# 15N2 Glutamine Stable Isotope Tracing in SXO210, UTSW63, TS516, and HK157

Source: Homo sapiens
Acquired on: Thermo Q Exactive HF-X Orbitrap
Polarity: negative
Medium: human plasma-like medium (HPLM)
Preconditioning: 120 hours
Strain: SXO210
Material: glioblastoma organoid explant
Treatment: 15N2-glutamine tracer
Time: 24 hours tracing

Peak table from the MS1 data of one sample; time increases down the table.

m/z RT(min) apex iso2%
130.931 2.85 9.3e4 -
169.098 2.87 7.2e5 -
373.045 2.87 3.7e5 -
129.092 2.87 3.2e5 -
165.015 2.87 2.0e5 -
463.766 2.87 1.5e5 -
217.072 2.87 1.4e5 -
135.029 2.87 1.0e5 -
142.051 2.87 9.3e4 -
134.973 2.89 3.5e5 -
78.967 2.89 2.8e5 -
255.237 2.89 1.2e5 -
197.082 2.89 9.2e4 -
142.996 2.89 7.4e4 -
184.938 2.90 1.5e5 -
154.966 2.90 1.4e5 -
88.040 2.90 1.3e5 -
262.034 2.90 1.0e5 -
105.019 2.90 9.3e4 -
99.006 2.92 2.9e5 -
293.179 2.92 2.0e5 -
168.019 2.92 1.5e5 -
494.325 2.92 1.2e5 -
288.058 2.92 1.1e5 -
307.264 2.92 9.3e4 -
506.325 2.92 7.2e4 -
232.924 2.94 3.4e5 -
282.207 2.94 2.9e5 -
752.555 2.94 2.0e5 -
157.006 2.94 1.5e5 -
127.040 2.94 1.4e5 -
209.008 2.94 1.3e5 -
154.014 2.94 1.1e5 -
163.003 2.94 1.1e5 -
524.278 2.94 1.1e5 -
95.025 2.94 1.1e5 -
138.987 2.96 2.6e5 -
174.955 2.96 2.4e5 -
271.105 2.96 1.7e5 -
232.979 2.96 1.6e5 -
